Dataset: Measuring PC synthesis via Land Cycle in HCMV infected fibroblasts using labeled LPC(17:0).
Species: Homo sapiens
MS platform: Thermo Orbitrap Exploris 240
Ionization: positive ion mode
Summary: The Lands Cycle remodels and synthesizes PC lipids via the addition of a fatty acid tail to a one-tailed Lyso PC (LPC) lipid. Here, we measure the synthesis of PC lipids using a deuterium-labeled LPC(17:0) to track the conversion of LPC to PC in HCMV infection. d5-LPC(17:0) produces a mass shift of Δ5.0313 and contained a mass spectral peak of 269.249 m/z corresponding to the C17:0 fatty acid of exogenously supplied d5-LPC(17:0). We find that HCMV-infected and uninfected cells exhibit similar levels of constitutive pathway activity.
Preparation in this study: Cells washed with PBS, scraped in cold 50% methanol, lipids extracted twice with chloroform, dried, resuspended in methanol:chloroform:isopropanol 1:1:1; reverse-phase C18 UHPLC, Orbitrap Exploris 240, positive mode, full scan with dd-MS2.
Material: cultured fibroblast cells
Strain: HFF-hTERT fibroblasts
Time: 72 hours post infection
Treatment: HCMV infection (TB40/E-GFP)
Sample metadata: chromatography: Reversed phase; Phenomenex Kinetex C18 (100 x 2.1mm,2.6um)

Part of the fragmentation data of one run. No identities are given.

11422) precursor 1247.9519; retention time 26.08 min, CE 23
mz <- c(201.834, 624.482, 686.447, 787.871, 793.056, 969.145, 1010.491, 1125.059)
intensity <- c(853, 916, 947, 899, 870, 789, 883, 999)

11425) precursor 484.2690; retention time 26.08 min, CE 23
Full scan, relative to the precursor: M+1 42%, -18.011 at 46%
mz <- c(161.964, 228.968, 337.169, 484.274)
intensity <- c(295, 595, 273, 999)

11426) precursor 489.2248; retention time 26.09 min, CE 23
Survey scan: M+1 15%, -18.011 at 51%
mz <- c(88.978, 175.161, 202.089, 218.972, 350.313, 364.364, 430.981, 489.225)
intensity <- c(52, 53, 90, 48, 45, 64, 54, 999)

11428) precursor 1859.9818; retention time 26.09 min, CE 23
mz <- c(159.934, 209.108, 228.968, 316.579, 345.052, 571.746, 603.221, 859.423, 1150.245, 1169.912, 1451.409)
intensity <- c(774, 821, 961, 758, 825, 921, 859, 840, 838, 935, 999)

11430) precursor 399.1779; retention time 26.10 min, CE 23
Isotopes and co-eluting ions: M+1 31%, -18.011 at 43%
mz <- c(59.981, 72.068, 74.940, 209.033, 228.963, 301.089, 399.177)
intensity <- c(18, 19, 23, 23, 26, 21, 999)

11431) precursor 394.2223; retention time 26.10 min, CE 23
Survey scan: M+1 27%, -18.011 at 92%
mz <- c(53.056, 97.105, 202.089, 218.187, 256.175, 328.669, 368.920)
intensity <- c(508, 508, 999, 558, 526, 485, 517)

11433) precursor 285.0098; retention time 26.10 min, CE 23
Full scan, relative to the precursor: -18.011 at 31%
mz <- c(125.945, 228.960)
intensity <- c(596, 999)

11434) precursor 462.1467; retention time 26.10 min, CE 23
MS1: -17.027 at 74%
mz <- c(58.951, 117.966, 145.082, 181.947, 202.089, 282.351, 415.212)
intensity <- c(551, 519, 607, 662, 999, 576, 512)

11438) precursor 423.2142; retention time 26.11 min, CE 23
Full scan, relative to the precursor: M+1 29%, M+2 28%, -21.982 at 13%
mz <- c(53.454, 55.518, 78.139, 103.066, 136.776, 221.410, 314.721, 423.214)
intensity <- c(52, 59, 60, 58, 56, 53, 62, 999)

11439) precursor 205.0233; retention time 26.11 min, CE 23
mz <- c(77.081, 88.978, 132.012, 138.080, 146.079, 205.023)
intensity <- c(89, 151, 96, 88, 75, 999)

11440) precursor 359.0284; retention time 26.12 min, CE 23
mz <- c(63.996, 79.932, 114.063, 202.089, 266.149, 307.252, 312.083, 327.283, 359.025)
intensity <- c(649, 552, 593, 999, 691, 652, 633, 690, 664)

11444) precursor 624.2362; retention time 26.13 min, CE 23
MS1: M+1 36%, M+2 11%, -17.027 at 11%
mz <- c(86.039, 228.969, 334.069, 363.147, 399.819, 469.338, 574.715)
intensity <- c(475, 999, 482, 516, 600, 537, 541)

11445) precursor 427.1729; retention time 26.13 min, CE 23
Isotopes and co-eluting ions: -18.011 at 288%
mz <- c(101.020, 180.964, 202.089, 228.970, 252.134, 352.834, 407.896, 413.052, 427.172)
intensity <- c(147, 145, 295, 999, 155, 162, 165, 137, 832)

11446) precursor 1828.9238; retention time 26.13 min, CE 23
mz <- c(193.372, 202.089, 228.972, 230.397, 251.043, 262.457, 293.484, 678.567, 1099.585, 1188.194, 1192.708, 1376.650)
intensity <- c(548, 999, 487, 524, 562, 527, 553, 568, 623, 531, 513, 582)

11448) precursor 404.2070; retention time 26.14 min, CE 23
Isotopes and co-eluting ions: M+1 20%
mz <- c(60.014, 71.071, 85.023, 88.978, 108.889, 202.089, 215.273, 335.902, 396.114)
intensity <- c(464, 440, 518, 514, 533, 999, 550, 550, 566)

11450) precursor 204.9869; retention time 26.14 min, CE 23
mz <- c(86.962, 87.006, 88.978, 92.041, 202.066, 204.987)
intensity <- c(134, 100, 178, 118, 272, 999)

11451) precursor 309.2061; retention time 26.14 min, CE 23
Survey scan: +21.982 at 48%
mz <- c(65.967, 144.124, 154.937, 228.178, 228.969, 263.938, 276.846, 282.175, 288.324)
intensity <- c(887, 873, 908, 914, 999, 782, 830, 766, 842)

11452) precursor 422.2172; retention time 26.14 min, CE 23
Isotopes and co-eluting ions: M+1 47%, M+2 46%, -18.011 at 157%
mz <- c(52.907, 74.937, 77.946, 86.931, 141.167, 228.967, 354.895, 388.178)
intensity <- c(660, 802, 669, 638, 698, 999, 706, 756)

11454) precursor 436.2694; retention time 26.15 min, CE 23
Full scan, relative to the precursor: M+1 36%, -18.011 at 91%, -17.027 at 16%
mz <- c(74.037, 165.001, 218.795, 228.968)
intensity <- c(893, 943, 895, 999)

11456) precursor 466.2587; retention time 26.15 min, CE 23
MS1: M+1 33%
mz <- c(159.808, 227.789, 228.965, 261.217, 319.179)
intensity <- c(744, 810, 999, 749, 703)

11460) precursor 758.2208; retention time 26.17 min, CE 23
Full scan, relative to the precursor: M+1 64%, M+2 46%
mz <- c(88.978, 149.045, 167.056, 221.085, 225.043, 239.095, 269.996, 281.051, 295.103, 299.062, 341.018, 355.070, 359.028, 415.036, 429.089, 503.107, 596.824)
intensity <- c(48, 83, 65, 95, 100, 174, 52, 348, 96, 999, 92, 446, 423, 410, 619, 526, 56)

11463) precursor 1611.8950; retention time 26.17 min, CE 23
mz <- c(157.810, 228.966, 231.290, 333.008, 338.358, 362.269, 964.650)
intensity <- c(124, 999, 156, 130, 112, 152, 119)

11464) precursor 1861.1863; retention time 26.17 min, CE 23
mz <- c(209.661, 273.509, 332.034, 336.690, 501.410, 578.817, 670.353, 744.634, 984.119, 1105.450)
intensity <- c(792, 809, 863, 676, 856, 761, 894, 769, 999, 790)

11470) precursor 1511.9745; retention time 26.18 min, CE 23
mz <- c(175.858, 204.399, 228.962, 341.915, 395.533, 582.119, 696.600, 879.888)
intensity <- c(787, 840, 897, 818, 876, 823, 789, 999)

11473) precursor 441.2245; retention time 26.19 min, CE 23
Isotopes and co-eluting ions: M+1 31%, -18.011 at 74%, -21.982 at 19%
mz <- c(65.970, 68.972, 88.978, 140.907, 144.153, 228.964, 441.224)
intensity <- c(31, 30, 35, 31, 37, 64, 999)

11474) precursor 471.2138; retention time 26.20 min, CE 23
mz <- c(196.044, 228.963, 246.277, 471.214)
intensity <- c(142, 180, 167, 999)

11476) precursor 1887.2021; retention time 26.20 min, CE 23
mz <- c(179.519, 183.213, 228.967, 299.081, 437.136, 490.530, 547.699, 655.335, 1162.146, 1887.177)
intensity <- c(940, 932, 999, 826, 966, 956, 853, 878, 839, 893)

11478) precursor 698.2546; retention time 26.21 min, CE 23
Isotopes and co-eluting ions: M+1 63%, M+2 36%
mz <- c(79.048, 81.115, 180.088, 190.034, 216.931, 220.189, 228.972, 320.024)
intensity <- c(826, 789, 888, 841, 950, 761, 999, 860)

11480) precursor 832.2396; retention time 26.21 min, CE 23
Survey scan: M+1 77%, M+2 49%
mz <- c(189.867, 221.084, 228.969, 239.095, 267.155, 276.705, 281.052, 299.062, 355.070, 415.037, 429.087, 438.964, 494.947, 503.108, 725.987)
intensity <- c(73, 86, 92, 150, 80, 78, 164, 217, 999, 166, 99, 86, 81, 87, 82)

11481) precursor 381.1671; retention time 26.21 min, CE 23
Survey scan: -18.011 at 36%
mz <- c(88.978, 105.141, 122.836, 202.066, 325.143, 381.167)
intensity <- c(71, 53, 60, 114, 55, 999)

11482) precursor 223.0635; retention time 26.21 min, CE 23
mz <- c(57.905, 69.031, 96.979, 223.064)
intensity <- c(222, 170, 191, 999)

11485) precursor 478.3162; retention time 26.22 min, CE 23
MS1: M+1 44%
mz <- c(84.997, 130.954, 185.992, 228.957, 228.972, 467.231)
intensity <- c(471, 466, 492, 999, 979, 557)

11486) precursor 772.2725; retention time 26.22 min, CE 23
mz <- c(102.121, 160.182, 228.971, 496.536, 707.327, 728.281)
intensity <- c(919, 856, 951, 999, 906, 836)

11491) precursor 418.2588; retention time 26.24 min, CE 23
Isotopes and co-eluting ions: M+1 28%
mz <- c(60.057, 75.877, 101.133, 169.992, 202.077, 221.030)
intensity <- c(136, 154, 132, 142, 999, 139)

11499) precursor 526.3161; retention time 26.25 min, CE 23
mz <- c(60.890, 79.905, 122.969, 125.110, 129.035, 144.005, 190.089, 202.078, 202.783, 420.685)
intensity <- c(143, 139, 138, 128, 149, 138, 156, 999, 163, 139)

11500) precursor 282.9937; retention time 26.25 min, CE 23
mz <- c(93.876, 97.066, 181.027, 202.078, 214.077, 247.786, 267.249)
intensity <- c(199, 188, 174, 999, 201, 211, 206)

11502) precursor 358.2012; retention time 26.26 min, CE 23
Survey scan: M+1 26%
mz <- c(72.019, 88.111, 122.918, 137.867, 202.078, 228.962, 228.975, 358.201)
intensity <- c(213, 193, 216, 206, 999, 376, 253, 235)

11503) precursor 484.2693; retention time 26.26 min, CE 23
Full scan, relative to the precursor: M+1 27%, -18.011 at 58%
mz <- c(62.013, 86.988, 88.978, 106.933, 186.055, 202.078, 228.960, 292.771, 293.127, 357.190, 484.275)
intensity <- c(209, 222, 330, 202, 254, 999, 323, 271, 225, 254, 973)

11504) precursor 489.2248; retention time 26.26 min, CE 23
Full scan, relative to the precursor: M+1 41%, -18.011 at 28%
mz <- c(65.062, 97.059, 202.077, 224.969, 228.960, 265.036, 340.861, 489.225)
intensity <- c(45, 45, 292, 44, 64, 45, 47, 999)

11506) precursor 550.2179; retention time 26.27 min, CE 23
mz <- c(60.894, 71.077, 76.928, 144.139, 279.079, 291.946, 493.147)
intensity <- c(935, 812, 765, 811, 833, 867, 999)
